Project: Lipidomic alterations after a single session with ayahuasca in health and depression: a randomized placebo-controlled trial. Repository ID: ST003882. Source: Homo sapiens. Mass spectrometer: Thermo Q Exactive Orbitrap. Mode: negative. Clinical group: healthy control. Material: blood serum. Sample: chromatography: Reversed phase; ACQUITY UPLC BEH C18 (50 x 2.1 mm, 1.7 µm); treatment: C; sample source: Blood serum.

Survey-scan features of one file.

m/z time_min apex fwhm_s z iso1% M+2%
216.986 4.23 5.8e4 7 - - -
197.118 4.25 6.6e4 13 - - -
415.233 4.25 6.1e4 18 - - -
343.176 4.25 5.9e4 9 - - -
217.089 4.26 1.2e5 34 - - -
251.148 4.26 6.4e4 9 - - -
418.968 4.26 5.9e4 12 - - -
146.960 4.27 1.2e5 8 - - -
149.061 4.27 8.7e4 83 - - -
256.958 4.27 7.3e4 59 - - -
169.017 4.27 7.1e4 27 - - -
230.028 4.27 6.3e4 8 - - -
206.980 4.27 5.8e4 29 - - -
274.880 4.28 7.2e4 27 - - -
375.166 4.28 7.0e4 54 - - -
213.114 4.28 7.0e4 38 - - -
403.197 4.28 6.2e4 16 - - -
127.996 4.30 7.1e4 29 - - -
452.873 4.30 6.8e4 23 - - -
396.876 4.30 6.6e4 12 - - -
163.076 4.30 6.2e4 12 - - -
381.032 4.30 6.1e4 7 - - -
254.907 4.30 6.1e4 22 - - -
478.934 4.31 7.1e4 18 - - -
300.263 4.31 7.1e4 22 - - -
534.821 4.31 6.6e4 32 - - -
470.828 4.31 6.1e4 5 - - -
313.239 4.31 6.0e4 10 - - -
141.056 4.31 5.8e4 7 - - -
141.011 4.32 2.7e5 21 - - -
444.863 4.32 6.4e4 10 - - -
140.972 4.33 1.3e5 33 - - -
146.960 4.33 1.2e5 10 - - -
371.171 4.33 7.4e4 23 - - -
142.910 4.33 6.9e4 5 - - -
287.045 4.33 6.7e4 3 - - -
461.239 4.33 6.6e4 9 - - -
161.045 4.34 9.2e4 88 - - -
211.931 4.34 7.9e4 15 - - -
122.025 4.36 5.9e4 20 - - -
494.828 4.37 8.7e4 13 - - -
435.861 4.38 1.0e5 14 - - -
387.203 4.38 6.5e4 7 - - -
293.946 4.39 7.4e4 38 - - -
259.119 4.39 5.9e4 29 - - -
352.949 4.41 9.1e4 75 - - -
231.943 4.41 7.0e4 11 - - -
396.146 4.41 6.5e4 29 - - -
472.917 4.42 7.1e4 13 - - -
345.155 4.43 7.4e4 22 - - -
282.252 4.44 1.1e5 61 - - -
300.081 4.44 9.9e4 47 - - -
217.021 4.44 7.4e4 18 - - -
171.066 4.44 6.5e4 20 - - -
357.975 4.44 6.1e4 7 - - -
167.071 4.46 6.1e4 18 - - -
258.916 4.46 5.8e4 11 - - -
431.228 4.47 8.7e4 27 - - -
225.149 4.47 5.9e4 10 - - -
389.182 4.47 5.8e4 4 - - -
117.019 4.48 6.1e4 7 - - -
142.012 4.49 1.0e5 22 - - -
225.113 4.49 7.1e4 43 - - -
116.080 4.49 6.2e4 5 - - -
301.166 4.49 6.1e4 23 - - -
127.897 4.50 5.9e4 15 - - -
154.015 4.52 9.9e4 14 - - -
217.108 4.52 8.9e4 30 - - -
257.240 4.53 6.6e4 16 - - -
375.203 4.53 5.9e4 10 - - -
333.156 4.54 6.6e4 10 - - -
213.077 4.54 6.0e4 13 - - -
129.019 4.55 9.6e4 79 - - -
246.994 4.55 9.1e4 66 - - -
418.913 4.55 7.9e4 73 - - -
113.024 4.55 7.8e4 35 - - -
145.098 4.55 7.6e4 19 - - -
259.155 4.55 7.1e4 20 - - -
314.873 4.55 6.9e4 18 - - -
253.144 4.55 6.9e4 25 - - -
415.234 4.55 6.8e4 10 - - -
376.944 4.55 5.9e4 16 - - -
375.293 4.55 5.8e4 4 - - -
141.026 4.58 7.1e4 30 - - -
319.034 4.58 6.0e4 8 - - -
352.857 4.59 6.8e4 7 - - -
172.106 4.59 6.5e4 16 - - -
125.900 4.62 9.2e4 16 - - -
472.916 4.62 7.6e4 9 - - -
389.182 4.62 7.3e4 7 - - -
136.017 4.62 6.8e4 17 - - -
240.945 4.62 6.8e4 27 - - -
189.007 4.62 6.0e4 7 - - -
298.247 4.62 6.0e4 4 - - -
136.863 4.63 9.9e4 32 - - -
140.974 4.63 7.8e4 5 - - -
418.967 4.63 6.6e4 15 - - -
490.873 4.63 6.2e4 7 - - -
146.960 4.64 1.2e5 13 - - -
197.118 4.64 6.9e4 21 - - -
197.020 4.64 5.8e4 6 - - -
217.086 4.65 7.4e4 12 - - -
165.041 4.65 6.6e4 31 - - -
428.915 4.65 5.9e4 21 - - -
141.011 4.66 2.6e5 24 - - -
376.891 4.68 7.0e4 9 - - -
415.198 4.69 6.6e4 4 - - -
163.076 4.69 6.4e4 7 - - -
283.192 4.69 6.1e4 19 - - -
375.275 4.70 1.4e5 5 - - -
146.960 4.70 1.3e5 21 - - -
125.900 4.70 1.0e5 7 - - -
290.169 4.70 6.4e4 9 - - -
188.972 4.71 5.8e4 18 - - -
564.344 4.73 8.8e4 5 - - -
286.951 4.73 8.1e4 27 - - -
290.906 4.73 7.6e4 16 - - -
187.134 4.74 9.2e4 68 - - -
113.024 4.74 6.8e4 13 - - -
227.092 4.74 6.4e4 9 - - -
361.187 4.74 5.8e4 29 - - -
141.011 4.75 2.8e5 14 - - -
457.998 4.75 7.0e4 38 - - -
396.876 4.75 6.5e4 12 - - -
343.176 4.75 6.4e4 24 - - -
389.076 4.75 6.3e4 22 - - -
146.918 4.76 7.4e4 44 - - -
142.910 4.76 6.8e4 21 - - -
229.144 4.77 7.3e4 57 - - -
376.892 4.77 6.4e4 3 - - -
494.342 4.77 6.4e4 11 - - -
225.150 4.77 6.2e4 4 - - -
315.181 4.79 6.1e4 5 - - -
470.287 4.80 1.7e5 6 - - -
412.874 4.80 8.2e4 18 - - -
123.056 4.80 7.6e4 24 - - -
572.805 4.80 6.6e4 19 - - -
300.912 4.80 6.4e4 7 - - -
141.011 4.81 2.7e5 13 - - -
415.234 4.81 7.4e4 4 - - -
259.155 4.81 6.7e4 36 - - -
141.063 4.82 1.1e5 12 - - -
410.162 4.82 7.4e4 8 - - -
445.244 4.82 5.8e4 13 - - -
550.839 4.82 5.8e4 12 - - -
298.156 4.82 5.8e4 12 - - -
332.884 4.84 6.9e4 10 - - -
403.197 4.84 6.3e4 20 - - -
306.027 4.85 8.0e4 21 - - -
156.951 4.85 6.4e4 6 - - -
301.129 4.85 6.4e4 24 - - -
287.045 4.85 6.1e4 9 - - -
319.034 4.85 6.1e4 14 - - -
285.207 4.86 7.5e4 31 - - -
405.213 4.86 6.5e4 7 - - -
145.098 4.86 6.1e4 6 - - -
245.103 4.86 6.0e4 16 - - -
140.972 4.89 1.4e5 23 - - -
183.005 4.89 8.3e4 43 - - -
352.949 4.89 8.2e4 31 - - -
215.165 4.89 7.6e4 30 - - -
137.061 4.89 6.6e4 5 - - -
359.208 4.89 6.1e4 10 - - -
127.076 4.91 7.9e4 23 - - -
453.288 4.91 7.5e4 11 - - -
424.856 4.91 6.1e4 7 - - -
270.252 4.92 1.3e5 7 - - -
118.041 4.92 8.9e4 13 - - -
257.103 4.92 7.1e4 53 - - -
147.013 4.92 7.0e4 17 - - -
189.007 4.92 6.4e4 24 - - -
317.197 4.92 6.0e4 8 - - -
179.071 4.92 6.0e4 19 - - -
624.236 4.93 9.8e4 39 - - -
165.019 4.93 6.4e4 7 - - -
329.161 4.95 8.6e4 45 - - -
419.229 4.95 5.8e4 6 - - -
816.576 4.96 1.6e5 59 - - -
412.950 4.96 8.6e4 38 - - -
568.948 4.96 6.2e4 10 - - -
167.071 4.96 6.2e4 10 - - -
231.087 4.97 7.8e4 18 - - -
141.061 4.98 1.3e5 10 - - -
194.928 4.98 8.3e4 7 - - -
217.021 4.98 7.1e4 13 - - -
141.026 4.98 6.6e4 34 - - -
418.967 4.98 6.3e4 16 - - -
375.202 5.00 9.1e4 9 - - -
470.261 5.00 8.6e4 69 - - -
253.144 5.00 6.9e4 21 - - -
415.233 5.00 5.8e4 8 - - -
141.011 5.01 2.6e5 28 - - -
283.228 5.01 7.5e4 7 - - -
448.997 5.01 6.1e4 8 - - -
183.005 5.01 6.1e4 15 - - -
127.076 5.03 9.1e4 3 - - -
188.972 5.03 7.0e4 23 - - -
361.012 5.05 8.4e4 12 - - -
345.155 5.05 8.0e4 30 - - -
389.182 5.05 7.0e4 28 - - -
451.875 5.05 6.5e4 9 - - -
817.579 5.06 8.5e4 38 - - -
361.187 5.06 8.0e4 33 - - -
343.176 5.06 6.3e4 3 - - -
407.265 5.06 6.1e4 15 - - -
216.917 5.07 1.4e5 18 - - -
418.913 5.07 7.3e4 9 - - -
435.861 5.07 6.9e4 15 - - -
214.190 5.07 6.6e4 13 - - -
169.936 5.07 5.8e4 10 - - -
257.240 5.08 8.9e4 15 - - -
406.936 5.08 7.3e4 16 - - -
334.993 5.08 6.9e4 5 - - -
290.906 5.08 6.3e4 4 - - -
128.005 5.09 8.3e4 10 - - -
313.239 5.09 6.7e4 10 - - -
147.963 5.12 1.8e5 118 - - -
161.046 5.12 7.5e4 11 - - -
225.149 5.12 7.3e4 24 - - -
300.263 5.13 8.2e4 34 - - -
469.310 5.13 7.4e4 19 - - -
211.931 5.13 6.6e4 29 - - -
146.972 5.14 1.4e5 81 - - -
376.891 5.14 7.8e4 13 - - -
230.935 5.14 6.3e4 9 - - -
243.196 5.14 5.9e4 7 - - -
167.935 5.14 5.8e4 16 - - -
290.169 5.16 6.5e4 20 - - -
147.014 5.16 6.5e4 22 - - -
341.196 5.16 6.2e4 24 - - -
251.148 5.17 7.2e4 24 - - -
314.873 5.17 6.7e4 13 - - -
301.129 5.17 6.4e4 5 - - -
323.220 5.17 6.0e4 8 - - -
157.994 5.18 9.0e4 39 - - -
225.113 5.18 7.1e4 10 - - -
146.919 5.18 7.0e4 13 - - -
445.243 5.18 6.6e4 8 - - -
146.960 5.19 1.1e5 18 - - -
140.973 5.19 1.1e5 10 - - -
378.985 5.19 9.5e4 156 - - -
391.316 5.19 8.2e4 31 - - -
230.028 5.19 8.0e4 50 - - -
415.234 5.19 7.5e4 13 - - -
303.145 5.19 6.5e4 7 - - -
614.984 5.21 1.1e5 12 - - -
297.280 5.21 8.8e4 25 - - -
364.928 5.21 8.3e4 35 - - -
331.176 5.21 7.7e4 22 - - -
475.255 5.21 6.5e4 15 - - -
375.203 5.22 6.4e4 10 - - -
261.134 5.22 6.4e4 21 - - -
375.275 5.23 2.3e5 6 - - -
118.041 5.23 1.0e5 65 - - -
245.103 5.23 5.8e4 12 - - -
547.311 5.24 9.7e4 30 - - -
319.034 5.24 9.2e4 15 - - -
217.086 5.25 1.1e5 10 - - -
512.838 5.25 7.2e4 15 - - -
251.148 5.25 6.2e4 6 - - -
243.197 5.25 6.1e4 6 - - -
412.874 5.25 5.9e4 10 - - -
154.944 5.25 5.9e4 8 - - -
428.915 5.27 7.1e4 16 - - -
217.089 5.28 1.4e5 15 - - -
141.062 5.28 1.3e5 20 - - -
356.977 5.28 8.8e4 17 - - -
229.144 5.28 7.6e4 48 - - -
231.943 5.28 6.0e4 4 - - -
197.963 5.29 1.7e5 74 - - -
146.960 5.29 1.2e5 12 - - -
465.273 5.29 1.0e5 8 - - -
387.203 5.29 8.1e4 31 - - -
213.114 5.29 6.7e4 35 - - -
193.087 5.29 6.6e4 8 - - -
147.970 5.29 6.1e4 6 - - -
142.012 5.32 7.8e4 17 - - -
211.098 5.32 7.5e4 13 - - -
129.019 5.33 7.4e4 20 - - -
157.036 5.33 7.1e4 6 - - -
333.156 5.33 7.0e4 7 - - -
230.028 5.33 6.7e4 4 - - -
229.108 5.33 6.2e4 6 - - -
465.342 5.34 1.3e5 18 - - -
548.258 5.34 9.0e4 13 - - -
413.221 5.34 6.9e4 7 - - -
375.166 5.37 8.1e4 6 - - -
406.936 5.37 6.9e4 4 - - -
216.989 5.38 1.2e5 27 - - -
223.799 5.38 8.5e4 13 - - -
336.894 5.38 7.2e4 7 - - -
115.921 5.40 2.7e5 11 - - -
567.224 5.40 8.9e4 50 - - -
169.017 5.40 8.3e4 56 - - -
343.176 5.40 7.0e4 16 - - -
280.236 5.41 1.2e5 52 - - -
141.063 5.41 1.0e5 12 - - -
375.293 5.41 9.1e4 26 - - -
490.873 5.41 8.5e4 45 - - -
491.244 5.43 3.0e5 10 1 39 -
141.011 5.43 2.7e5 15 - - -
312.172 5.43 2.5e5 9 - - -
471.282 5.43 2.1e5 10 - - -
372.275 5.43 1.9e5 5 - - -
592.282 5.43 1.6e5 7 - - -
619.300 5.43 1.5e5 12 - - -
216.918 5.43 1.4e5 33 - - -
183.033 5.43 1.2e5 10 - - -
313.165 5.43 1.1e5 39 - - -
183.005 5.43 1.1e5 19 - - -
139.076 5.43 1.1e5 7 - - -
117.056 5.43 1.0e5 102 - - -
452.072 5.43 9.6e4 8 - - -
613.541 5.43 9.5e4 4 - - -
116.929 5.43 9.1e4 5 - - -
165.041 5.43 9.0e4 34 - - -
344.999 5.43 9.0e4 43 - - -
369.301 5.43 8.9e4 21 - - -
418.913 5.43 8.8e4 8 - - -
303.145 5.43 8.8e4 18 - - -
161.045 5.43 7.4e4 7 - - -
167.071 5.43 7.1e4 16 - - -
316.925 5.43 6.8e4 10 - - -
390.315 5.44 3.5e5 5 - - -
615.324 5.44 2.5e5 6 - - -
507.354 5.44 2.4e5 6 1 37 -
389.076 5.44 2.2e5 3 - - -
340.203 5.44 1.9e5 10 - - -
437.276 5.44 1.7e5 27 - - -
465.273 5.44 1.7e5 26 - - -
585.510 5.44 1.7e5 5 - - -
593.277 5.44 1.7e5 6 - - -
510.329 5.44 1.6e5 8 - - -
248.080 5.44 1.4e5 9 - - -
131.071 5.44 1.2e5 8 - - -
594.279 5.44 1.1e5 3 - - -
122.033 5.44 1.0e5 24 - - -
276.931 5.44 1.0e5 122 - - -
371.171 5.44 9.6e4 7 - - -
127.076 5.44 9.2e4 27 - - -
259.119 5.44 8.8e4 52 - - -
141.092 5.44 8.6e4 38 - - -
300.263 5.44 8.2e4 15 - - -
178.124 5.44 7.2e4 6 - - -
538.349 5.45 3.3e5 6 - - -
392.266 5.45 2.3e5 7 - - -
265.148 5.45 1.6e5 11 - - -
381.338 5.45 1.5e5 10 - - -
255.124 5.45 1.4e5 7 - - -
173.045 5.45 1.2e5 7 - - -
431.229 5.45 1.2e5 29 - - -
175.098 5.45 1.1e5 10 - - -
299.150 5.45 1.1e5 10 - - -
243.160 5.45 9.8e4 23 - - -
171.066 5.45 9.6e4 80 - - -
145.087 5.45 9.4e4 124 - - -
430.991 5.45 9.3e4 6 - - -
246.994 5.45 8.0e4 38 - - -
226.145 5.45 7.9e4 15 - - -
313.239 5.45 7.9e4 11 - - -
301.078 5.45 7.7e4 48 - - -
358.947 5.45 6.8e4 6 - - -
341.196 5.45 6.7e4 9 - - -
132.868 5.46 3.8e5 24 - - -
513.302 5.46 3.1e5 7 1 30 31
467.286 5.46 2.5e5 53 - - -
207.012 5.46 1.8e5 8 - - -
496.313 5.46 1.8e5 14 1 42 -
531.285 5.46 1.7e5 10 - - -
185.028 5.46 1.4e5 9 - - -
329.161 5.46 1.3e5 9 - - -
202.997 5.46 1.3e5 3 - - -
327.181 5.46 1.2e5 18 - - -
393.268 5.46 1.1e5 5 - - -
257.212 5.46 9.4e4 5 - - -
298.156 5.46 8.7e4 15 - - -
139.007 5.46 8.6e4 12 - - -
155.108 5.46 8.5e4 77 - - -
298.247 5.46 8.4e4 13 - - -
141.170 5.46 7.8e4 4 - - -
425.054 5.46 7.8e4 6 - - -
331.176 5.46 7.7e4 35 - - -
153.092 5.46 7.2e4 9 - - -
213.077 5.46 6.7e4 6 - - -
490.250 5.48 2.2e5 10 - - -
541.323 5.48 1.9e5 10 - - -
445.258 5.48 1.4e5 7 - - -
360.017 5.48 1.3e5 44 - - -
483.263 5.48 1.2e5 51 - - -
209.004 5.48 9.6e4 12 - - -
620.298 5.48 8.9e4 8 - - -
327.254 5.48 8.7e4 19 - - -
252.979 5.49 2.4e5 15 - - -
282.971 5.49 1.8e5 11 - - -
470.261 5.49 1.1e5 36 - - -
389.183 5.49 1.0e5 12 - - -
257.103 5.49 8.6e4 10 - - -
345.155 5.49 8.2e4 39 - - -
122.025 5.49 6.3e4 4 - - -
217.017 5.50 1.5e5 58 - - -
